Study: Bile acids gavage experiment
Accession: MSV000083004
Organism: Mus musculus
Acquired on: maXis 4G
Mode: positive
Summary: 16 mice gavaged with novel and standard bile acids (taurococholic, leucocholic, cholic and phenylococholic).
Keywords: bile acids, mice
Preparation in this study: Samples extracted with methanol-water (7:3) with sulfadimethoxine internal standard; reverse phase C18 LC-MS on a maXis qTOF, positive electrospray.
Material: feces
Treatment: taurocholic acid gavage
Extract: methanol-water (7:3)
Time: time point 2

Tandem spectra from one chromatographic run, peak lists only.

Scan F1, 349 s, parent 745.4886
124.1108 (2), 126.0943 (2), 147.0473 (3), 179.1093 (3), 287.1165 (3), 317.2369 (2), 335.1846 (7), 337.1945 (3), 337.2342 (8), 338.2332 (4), 349.0684 (3), 351.1851 (3), 351.2140 (5), 351.2922 (2), 353.1391 (4), 353.1977 (83), 353.4182 (3), 353.8672 (2), 354.1652 (3), 354.2014 (13), 355.2064 (5), 357.2739 (7), 359.9745 (2), 369.1891 (5), 371.2088 (100), 372.2096 (14), 373.2119 (3), 413.2327 (2), 743.3205 (2)

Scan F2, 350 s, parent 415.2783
95.0901 (19), 103.0616 (10), 105.0739 (25), 107.0925 (8), 109.1063 (26), 119.0894 (17), 121.1055 (12), 131.0917 (11), 133.1044 (32), 135.1193 (15), 145.1053 (15), 147.1195 (23), 149.1332 (12), 159.1201 (18), 161.1368 (11), 163.1526 (15), 175.1533 (12), 177.1301 (8), 187.1485 (14), 188.1510 (8), 201.1649 (12), 203.1440 (8), 214.1312 (9), 217.1951 (8), 227.1794 (11), 229.1950 (9), 233.1525 (11), 247.1698 (12), 261.1835 (14), 339.2740 (12), 357.2765 (33), 358.2824 (8), 395.2194 (10), 413.2255 (10), 413.2612 (40), 415.2793 (100)

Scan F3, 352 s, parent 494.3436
85.0343 (27), 95.0906 (3), 111.0484 (5), 123.0470 (92), 124.0500 (3), 137.0606 (4), 144.1051 (15), 149.0622 (2), 162.1136 (2), 163.0773 (10), 184.0722 (3), 205.1913 (2), 208.0630 (2), 221.1540 (2), 305.2456 (23), 306.2482 (4), 315.2252 (4), 333.2395 (100), 334.2448 (21), 335.2517 (4), 351.2471 (4), 352.2574 (2), 357.2378 (2), 399.2504 (3), 429.2248 (2), 435.2715 (19), 436.2793 (3), 465.2495 (3), 494.3453 (77)

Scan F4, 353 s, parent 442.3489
81.0733 (3), 85.0342 (84), 86.0386 (5), 95.0893 (9), 97.1044 (2), 107.0908 (4), 109.1035 (5), 111.1194 (4), 121.0972 (2), 123.0456 (2), 123.1207 (5), 131.0882 (2), 133.1046 (10), 135.1197 (3), 137.0972 (5), 144.1031 (36), 145.1060 (6), 147.1183 (8), 149.0972 (3), 149.1324 (5), 157.0484 (2), 161.1333 (3), 163.1469 (3), 175.1497 (5), 177.1662 (4), 179.1494 (2), 179.1787 (2), 181.1626 (3), 189.1645 (6), 227.1377 (2), 245.2261 (4), 249.1863 (4), 263.2374 (5), 297.2011 (2), 309.2659 (3), 442.3486 (100)

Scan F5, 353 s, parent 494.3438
85.0333 (28), 111.0484 (4), 121.1079 (2), 123.0469 (100), 123.1166 (3), 124.0499 (5), 126.0275 (3), 137.0615 (8), 144.1032 (20), 147.0441 (3), 149.0592 (3), 151.0789 (3), 163.0779 (7), 165.0939 (3), 177.0915 (4), 179.1048 (2), 184.0784 (3), 219.1195 (2), 305.2455 (11), 306.2496 (6), 333.2407 (68), 334.2441 (16), 335.2458 (4), 417.2601 (2), 435.2701 (10), 436.2798 (2), 494.3436 (50)

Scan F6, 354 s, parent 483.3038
101.0645 (6), 133.1010 (10), 143.0804 (8), 145.0325 (12), 147.0468 (7), 147.1182 (8), 149.0965 (8), 155.1091 (6), 184.0783 (11), 187.1463 (7), 200.9874 (6), 203.1756 (7), 205.1010 (6), 210.1402 (7), 228.0057 (7), 228.0497 (80), 251.1067 (7), 253.1894 (6), 256.0419 (20), 273.1853 (7), 274.0589 (9), 333.2319 (8), 335.1898 (16), 336.1949 (7), 337.2026 (8), 341.1265 (13), 353.1936 (10), 367.1915 (6), 375.1884 (9), 400.0896 (7), 410.7123 (7), 422.2253 (7), 435.2454 (28), 447.2392 (10), 481.2771 (8), 483.3047 (100)

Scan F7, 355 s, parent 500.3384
96.0482 (9), 119.0902 (9), 123.0497 (8), 123.1220 (8), 135.0835 (11), 146.0378 (9), 149.0815 (9), 165.0878 (12), 165.1304 (19), 168.0656 (8), 174.1435 (9), 178.1320 (9), 189.1697 (8), 194.9994 (10), 199.1455 (14), 203.1414 (14), 209.1267 (13), 211.1469 (15), 225.1292 (8), 225.1591 (11), 227.1384 (9), 231.1829 (10), 233.1305 (11), 261.1464 (9), 267.1393 (8), 276.1672 (9), 309.1453 (12), 337.2487 (19), 341.2073 (12), 343.2238 (9), 349.1003 (9), 447.2405 (10), 481.2853 (13), 497.3024 (18), 498.3295 (14), 500.3378 (100)

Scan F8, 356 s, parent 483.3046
93.0765 (6), 101.1043 (5), 105.0747 (7), 126.0230 (8), 131.0881 (7), 147.0437 (9), 149.0987 (9), 161.0638 (16), 161.1329 (6), 175.1466 (9), 179.0677 (5), 180.1034 (5), 189.0926 (6), 189.1271 (8), 201.0277 (5), 203.0569 (8), 209.1158 (29), 211.1481 (8), 228.0478 (44), 229.0427 (6), 237.1115 (5), 256.0424 (9), 274.0519 (6), 318.1789 (9), 322.2791 (5), 333.2309 (13), 334.2436 (5), 335.1802 (10), 353.1987 (9), 365.2791 (6), 384.8171 (5), 421.2145 (5), 436.2441 (13), 440.2660 (5), 481.2758 (6), 483.3029 (100)

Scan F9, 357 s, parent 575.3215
86.1011 (4), 109.1021 (3), 116.0784 (4), 124.0420 (3), 124.1122 (6), 125.0999 (3), 133.1005 (4), 158.0998 (9), 167.1049 (4), 172.1145 (13), 188.0696 (3), 193.1208 (3), 206.0987 (15), 207.1079 (4), 208.0980 (3), 229.1559 (8), 261.1424 (3), 262.1919 (3), 271.1783 (100), 272.1823 (9), 273.1872 (4), 281.1025 (3), 293.0598 (4), 299.1747 (35), 300.1775 (9), 319.1809 (18), 320.1905 (6), 347.1771 (5), 390.1585 (3), 412.2566 (7), 413.2531 (3), 439.1463 (3), 494.3483 (5), 517.2726 (4), 547.2399 (3), 552.2826 (3)

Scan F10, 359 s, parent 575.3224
86.1012 (3), 109.1040 (3), 116.0756 (10), 124.1129 (11), 137.0785 (3), 142.9406 (4), 147.1228 (4), 157.1297 (3), 158.0994 (7), 170.1038 (3), 171.0741 (4), 172.1149 (11), 206.0964 (11), 208.1122 (3), 223.1488 (3), 229.1548 (9), 271.1790 (100), 272.1825 (15), 273.1881 (4), 285.1313 (3), 299.1736 (36), 300.1743 (7), 315.1382 (3), 319.1840 (19), 320.1829 (6), 321.1834 (3), 334.1394 (3), 347.1707 (5), 355.2612 (5), 412.2621 (3), 431.2497 (6), 445.2507 (3), 447.2387 (3), 455.3137 (3), 573.2344 (4), 573.3163 (4)

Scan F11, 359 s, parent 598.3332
126.0259 (3), 162.0573 (100), 163.0590 (10), 180.1039 (16), 181.1094 (2), 185.1316 (3), 190.0496 (58), 191.0554 (10), 199.1481 (3), 208.0614 (91), 209.0649 (11), 209.1342 (3), 213.1635 (4), 227.1448 (8), 227.1781 (6), 245.1541 (4), 312.2903 (2), 319.2427 (6), 337.2521 (12), 338.2593 (3), 355.2598 (46), 356.2653 (11), 357.2686 (2), 462.2627 (11), 463.2729 (3)

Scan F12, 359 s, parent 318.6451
105.0743 (5), 107.0909 (4), 119.0928 (4), 131.0885 (6), 143.0913 (4), 147.1231 (3), 157.1065 (5), 159.1212 (9), 165.0903 (8), 173.1346 (4), 174.0245 (5), 183.1183 (5), 185.1359 (4), 186.1372 (4), 197.1373 (3), 199.1447 (5), 200.1497 (4), 202.0190 (4), 211.1476 (9), 213.1658 (5), 227.1438 (4), 227.1760 (7), 228.0532 (5), 238.0433 (7), 246.0039 (19), 247.1738 (4), 254.2056 (4), 256.0520 (30), 257.0579 (3), 261.1870 (4), 264.0165 (17), 282.0263 (100), 283.0286 (8), 284.0205 (4), 300.0380 (22), 301.0385 (4)

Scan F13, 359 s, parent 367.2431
105.0744 (14), 107.0897 (11), 129.0719 (8), 131.0887 (12), 145.1003 (9), 147.1160 (9), 149.1363 (7), 159.1207 (22), 161.1353 (7), 170.9630 (7), 183.1155 (10), 184.0097 (8), 186.1372 (5), 187.1042 (5), 199.1447 (8), 202.0142 (8), 210.0461 (16), 225.0289 (6), 228.0525 (10), 228.1873 (6), 238.0329 (9), 239.1871 (11), 246.0108 (24), 254.0302 (19), 255.0351 (6), 255.0704 (8), 255.2063 (8), 256.0500 (35), 257.0497 (6), 264.0187 (34), 265.0257 (6), 282.0272 (100), 283.0255 (9), 300.0393 (10), 301.0441 (7), 355.2618 (10)

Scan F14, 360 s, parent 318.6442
91.0604 (4), 95.0915 (4), 105.0759 (5), 121.1091 (4), 133.1044 (11), 145.1045 (4), 146.1061 (4), 147.1217 (8), 157.1046 (5), 159.1191 (12), 161.1349 (5), 165.0910 (14), 173.1230 (5), 180.1032 (5), 199.1519 (4), 210.0455 (6), 213.1675 (9), 220.0275 (5), 222.0096 (10), 227.1870 (8), 228.0560 (7), 238.0377 (12), 239.1566 (4), 239.1841 (7), 240.0185 (5), 245.1608 (4), 246.0081 (26), 254.0294 (4), 254.2030 (4), 256.0486 (38), 257.0481 (3), 264.0187 (22), 282.0271 (100), 283.0296 (13), 300.0407 (27), 301.0421 (4)

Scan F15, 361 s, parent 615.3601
146.0633 (30), 147.0645 (18), 148.0028 (19), 161.1387 (6), 162.0586 (44), 177.0571 (6), 190.0524 (64), 202.0814 (9), 208.0617 (100), 209.0642 (19), 221.0099 (8), 230.0403 (6), 301.0764 (8), 313.1518 (8), 335.1742 (5), 337.2507 (12), 341.0468 (6), 355.2622 (54), 356.2632 (18), 366.2245 (6), 369.1639 (5), 373.2678 (7), 395.2666 (9), 437.1882 (7), 462.2640 (21), 463.2688 (7), 480.2733 (10), 484.2395 (12), 502.2538 (17), 511.1955 (6), 518.2327 (7), 520.2722 (13), 536.2265 (9), 537.2587 (7), 573.2484 (6), 613.3989 (7)

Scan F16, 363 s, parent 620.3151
148.0035 (2), 162.0580 (4), 190.0512 (3), 208.0607 (4), 230.0428 (100), 231.0458 (11), 355.2626 (5), 413.2640 (25), 414.2692 (5), 502.2560 (2), 540.0009 (3), 618.4395 (2), 620.3157 (40)

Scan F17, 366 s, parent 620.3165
144.1002 (4), 147.1201 (5), 148.0057 (15), 174.0348 (4), 190.0525 (4), 202.0835 (8), 229.2039 (5), 230.0417 (100), 231.0471 (7), 252.9355 (4), 279.1466 (4), 313.1470 (4), 315.1660 (7), 393.9666 (5), 395.2512 (11), 413.2365 (6), 413.2733 (10), 414.2705 (6), 455.9918 (6), 457.9900 (4), 475.9955 (11), 477.9950 (13), 484.2441 (20), 485.2517 (7), 486.2497 (5), 502.2517 (12), 520.2687 (15), 521.2780 (8), 539.1699 (4), 539.9579 (4), 540.0076 (27), 541.0067 (5), 557.9572 (5), 558.0230 (9), 618.4309 (6), 620.3167 (47)

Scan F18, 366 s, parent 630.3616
109.0686 (7), 130.0603 (11), 145.1044 (10), 147.1074 (8), 163.1090 (8), 169.0737 (11), 200.0254 (8), 201.1535 (11), 207.0712 (7), 211.0918 (7), 227.1183 (8), 227.1508 (31), 228.1623 (9), 229.1593 (14), 243.1514 (10), 246.9816 (7), 259.1216 (8), 261.1377 (68), 262.1516 (11), 269.2243 (7), 270.2051 (7), 324.2824 (9), 340.2387 (7), 352.2186 (7), 357.1873 (7), 374.2213 (100), 375.2234 (31), 402.2192 (45), 403.2187 (10), 440.3468 (8), 441.3489 (7), 489.2109 (8), 515.2933 (11), 536.2344 (21), 538.2587 (10), 546.1696 (7)

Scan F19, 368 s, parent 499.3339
104.1127 (2), 123.0815 (3), 137.0637 (2), 147.1138 (3), 149.0865 (3), 159.1156 (2), 161.1328 (3), 175.1522 (3), 177.1304 (2), 184.0786 (3), 205.1537 (2), 208.0671 (2), 209.1092 (3), 215.1712 (3), 249.1804 (3), 250.1632 (2), 261.1539 (2), 306.2771 (3), 315.1344 (2), 320.2433 (2), 335.1899 (3), 335.2288 (2), 349.2286 (2), 355.2521 (2), 356.2611 (3), 360.2103 (2), 367.2217 (5), 377.1903 (3), 386.2256 (2), 399.2520 (8), 434.1349 (2), 462.2612 (3), 464.2879 (3), 496.3077 (3), 497.3228 (10), 499.3361 (100)

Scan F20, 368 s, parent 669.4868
101.0676 (1), 119.0793 (1), 120.0852 (2), 123.0840 (1), 144.9396 (2), 161.1360 (1), 171.0308 (1), 193.0835 (2), 218.1535 (2), 259.1679 (1), 259.1917 (1), 272.1439 (1), 279.1871 (1), 280.2271 (2), 290.1148 (1), 293.2124 (2), 323.1505 (2), 355.2449 (2), 357.2210 (2), 369.1996 (2), 373.1497 (1), 379.2087 (2), 392.2251 (2), 432.0027 (1), 441.2668 (2), 451.6907 (2), 478.2809 (2), 478.3954 (2), 497.3623 (2), 520.1527 (1), 528.2539 (1), 622.0218 (5), 623.3101 (1), 645.3232 (1), 667.4828 (2), 669.4902 (100)

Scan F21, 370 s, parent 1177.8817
339.2668 (3), 357.2769 (92), 358.2800 (25), 359.2836 (3), 375.2870 (49), 376.2905 (13), 393.2978 (8), 394.3015 (2), 767.5804 (14), 768.5835 (8), 769.5870 (2), 785.5912 (100), 786.5944 (77), 787.5973 (21), 788.6009 (3)

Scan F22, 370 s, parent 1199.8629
415.2792 (70), 416.2830 (18), 417.2859 (3), 433.2902 (11), 434.2936 (3), 608.4188 (6), 608.9191 (4), 609.4219 (2), 807.5729 (100), 808.5757 (66), 809.5793 (17), 810.5813 (3)

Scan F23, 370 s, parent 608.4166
339.2664 (5), 357.2765 (100), 358.2800 (25), 359.2857 (4), 412.2721 (4), 421.2819 (2), 431.2392 (2), 449.2544 (9), 450.2561 (3), 467.2651 (7), 608.4214 (7)

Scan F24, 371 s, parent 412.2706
107.0877 (2), 109.1057 (2), 121.1040 (3), 135.1197 (5), 147.1184 (4), 149.1355 (5), 161.1335 (4), 163.1476 (3), 175.1495 (5), 181.1217 (3), 187.1481 (2), 189.1641 (2), 195.1360 (5), 201.1617 (3), 207.1374 (2), 209.1516 (3), 215.1794 (9), 221.1539 (4), 229.1938 (4), 235.1692 (4), 243.2106 (4), 247.1675 (6), 249.1818 (2), 263.2008 (4), 275.1993 (5), 321.2568 (5), 339.2650 (7), 357.2756 (100), 358.2790 (28), 359.2819 (4)

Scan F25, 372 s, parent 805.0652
357.2765 (11), 358.2812 (3), 375.2875 (3), 410.3237 (6), 415.2798 (100), 416.2836 (17), 433.2903 (16), 434.2954 (3), 608.4191 (33), 608.9214 (28), 609.4217 (13), 609.9238 (4)

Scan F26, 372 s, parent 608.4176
339.2665 (5), 357.2768 (100), 358.2810 (26), 359.2790 (3), 412.2719 (4), 421.2773 (2), 431.2472 (3), 449.2562 (9), 450.2595 (2), 467.2644 (7), 608.4169 (7)

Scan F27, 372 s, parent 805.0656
357.2771 (13), 358.2811 (4), 375.2878 (3), 410.3252 (5), 415.2796 (100), 416.2829 (17), 433.2910 (16), 434.2934 (3), 608.4191 (26), 608.9208 (23), 609.4219 (9), 609.9245 (2)

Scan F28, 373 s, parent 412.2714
121.1053 (2), 135.1200 (4), 147.1198 (3), 149.1364 (5), 161.1337 (5), 163.1500 (5), 175.1492 (5), 181.1243 (3), 187.1493 (3), 189.1648 (5), 195.1383 (9), 201.1646 (4), 207.1366 (3), 209.1529 (2), 215.1801 (7), 216.1821 (3), 217.1912 (2), 221.1546 (7), 229.1616 (2), 229.1969 (4), 235.1702 (3), 243.2091 (6), 247.1697 (7), 249.1845 (3), 261.1831 (4), 263.2005 (3), 275.2011 (4), 321.2557 (4), 339.2655 (7), 340.2741 (2), 357.2776 (100), 358.2810 (31), 359.2803 (5), 395.2229 (2)

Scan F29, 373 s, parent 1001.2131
357.2787 (9), 358.2789 (3), 375.2877 (4), 607.3662 (3), 608.2963 (2), 608.4186 (100), 608.9213 (74), 609.4240 (39), 609.9254 (12), 610.3207 (3), 610.4205 (6), 611.4249 (2), 785.5858 (7), 804.5762 (12), 805.0659 (22), 805.5845 (7), 806.0630 (4), 806.5988 (3), 823.5327 (5), 824.5455 (4)

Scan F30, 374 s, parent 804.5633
357.2781 (7), 408.3081 (3), 410.3225 (3), 413.2643 (100), 414.2675 (25), 415.2789 (49), 416.2832 (8), 433.2929 (7), 607.4091 (3), 607.9132 (2), 608.4177 (4), 608.9231 (3)

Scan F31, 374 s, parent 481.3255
95.0901 (10), 98.0636 (6), 107.0892 (6), 109.1079 (6), 111.0786 (5), 119.0899 (5), 131.0858 (5), 135.1194 (7), 137.0719 (6), 154.1217 (6), 161.1378 (14), 165.0918 (7), 177.0492 (6), 189.1231 (9), 203.1401 (6), 209.1332 (6), 247.0991 (5), 306.2794 (26), 307.2925 (12), 313.2150 (6), 337.2682 (7), 341.2043 (5), 356.1919 (6), 379.2554 (9), 397.2763 (17), 413.2321 (5), 431.2538 (10), 432.2458 (5), 433.2581 (7), 435.2473 (6), 436.2421 (8), 437.2608 (43), 438.2729 (16), 467.2515 (8), 468.2938 (8), 481.3262 (100)

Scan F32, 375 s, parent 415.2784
95.0884 (4), 105.0736 (6), 107.0895 (5), 109.1078 (6), 119.0847 (4), 123.0833 (4), 133.1096 (5), 135.1195 (7), 145.1036 (5), 147.1185 (20), 149.1322 (5), 159.1151 (6), 163.1482 (4), 171.1188 (4), 173.1332 (5), 175.1474 (6), 176.1541 (4), 183.1191 (4), 187.1459 (5), 199.1484 (5), 201.1636 (6), 207.1366 (4), 213.1652 (9), 215.1454 (3), 215.1748 (4), 227.1776 (6), 229.1595 (4), 247.1643 (7), 249.1799 (4), 261.1802 (7), 337.2451 (6), 355.2573 (11), 357.2732 (9), 358.2841 (5), 413.2640 (98), 415.2787 (100)

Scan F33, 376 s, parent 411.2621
107.0903 (3), 121.1053 (3), 133.1038 (3), 135.1207 (3), 147.1197 (5), 149.1342 (3), 161.1349 (6), 163.1508 (6), 175.1502 (7), 189.1683 (3), 193.1228 (4), 195.1364 (5), 201.1640 (5), 203.1789 (3), 207.1404 (7), 215.1805 (5), 221.1538 (6), 229.1576 (3), 229.1928 (5), 235.1724 (3), 243.2081 (12), 244.2151 (5), 247.1709 (8), 261.1870 (4), 263.1970 (3), 275.2007 (6), 321.2586 (7), 337.2508 (5), 339.2655 (8), 355.2625 (12), 356.2636 (6), 357.2775 (100), 358.2815 (24), 359.2827 (3), 373.2766 (3), 409.2523 (4)

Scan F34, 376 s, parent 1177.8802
357.2778 (100), 358.2800 (28), 359.2837 (2), 373.2747 (3), 375.2879 (47), 376.2893 (12), 393.2590 (4), 393.2971 (5), 767.5847 (8), 768.5872 (4), 783.5774 (4), 784.5767 (3), 785.5933 (50), 786.5948 (26), 787.5944 (7)

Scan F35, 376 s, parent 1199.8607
413.2652 (57), 414.2685 (16), 415.2809 (100), 416.2825 (27), 417.2847 (4), 419.1848 (4), 433.2904 (15), 434.2952 (7), 456.3023 (2), 520.3360 (3), 805.4569 (2), 805.5649 (8), 806.5694 (2), 807.5755 (57), 808.5743 (34), 809.5842 (10)

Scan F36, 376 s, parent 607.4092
163.0685 (2), 187.1525 (2), 193.1581 (3), 195.1376 (2), 215.1737 (2), 243.2172 (3), 261.1816 (3), 263.1986 (3), 321.2557 (3), 339.2709 (8), 355.2703 (2), 357.2773 (100), 358.2791 (17), 359.2847 (4), 413.1938 (2), 429.2354 (4), 431.2455 (3), 432.2415 (3), 433.2498 (2), 447.2413 (14), 448.2435 (2), 449.2658 (6), 450.2625 (4), 467.2664 (3), 468.2728 (3), 503.2470 (3), 542.3298 (2), 604.2870 (3), 605.2960 (4)

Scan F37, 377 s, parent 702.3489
104.1107 (2), 135.1189 (3), 173.0954 (2), 184.0787 (5), 187.1569 (2), 215.1888 (3), 224.0370 (2), 240.9319 (2), 241.1917 (2), 249.1106 (2), 264.0881 (2), 281.1063 (2), 307.1450 (2), 309.1335 (2), 325.1067 (2), 335.1316 (3), 355.2793 (3), 357.2819 (2), 363.1289 (3), 393.2560 (3), 398.2955 (2), 451.1617 (3), 464.1323 (2), 464.1763 (7), 483.3324 (2), 496.1524 (3), 497.1618 (3), 498.1643 (4), 500.7889 (2), 539.3021 (5), 655.3330 (2), 684.3317 (2), 685.3453 (2), 698.3766 (2), 700.4765 (2), 702.3528 (100)

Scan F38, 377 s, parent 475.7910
93.0732 (7), 104.1109 (12), 109.1008 (6), 119.0924 (6), 133.1039 (6), 149.1004 (13), 159.1219 (6), 184.0748 (69), 185.0832 (5), 189.1206 (7), 215.1796 (8), 240.0996 (100), 241.1006 (6), 242.1040 (8), 280.1494 (12), 306.2788 (15), 307.2831 (11), 319.1984 (9), 337.2023 (52), 337.2672 (7), 410.2701 (7), 413.2340 (7), 415.2791 (23), 429.2318 (7), 431.2489 (28), 432.2415 (9), 433.2929 (10), 437.2584 (7), 447.2395 (19), 448.2480 (6), 449.2551 (53), 450.2560 (15), 467.2637 (34), 468.2615 (12), 473.2056 (6), 473.3250 (7)

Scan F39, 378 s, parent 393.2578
79.0594 (6), 85.0356 (12), 91.0591 (11), 95.0911 (7), 107.0519 (5), 119.0919 (6), 123.0796 (4), 131.0811 (6), 133.1068 (8), 135.0837 (5), 135.1178 (12), 144.1017 (9), 147.1231 (6), 149.0946 (6), 149.1365 (9), 159.1211 (4), 160.9975 (4), 169.1061 (5), 175.1180 (4), 175.1497 (4), 183.0863 (5), 187.1418 (5), 189.1772 (4), 201.1571 (4), 203.1778 (4), 212.1607 (4), 231.0892 (4), 233.0741 (5), 236.9772 (5), 241.1951 (6), 243.0632 (4), 247.1733 (7), 305.1290 (5), 317.2244 (6), 339.2665 (5), 393.2584 (100)

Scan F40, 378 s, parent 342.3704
83.0886 (3), 95.0881 (2), 105.0077 (3), 105.0773 (6), 107.0522 (3), 121.1072 (5), 134.1063 (3), 147.0151 (3), 169.0194 (3), 184.2041 (25), 185.1393 (5), 186.2227 (46), 187.1507 (4), 187.2180 (5), 200.1999 (4), 202.2157 (37), 217.0763 (4), 239.1791 (3), 239.9979 (3), 245.8153 (3), 258.0362 (3), 267.9545 (3), 270.1272 (3), 281.0634 (3), 290.1237 (3), 317.1839 (4), 322.2562 (5), 335.1873 (3), 342.3715 (100)
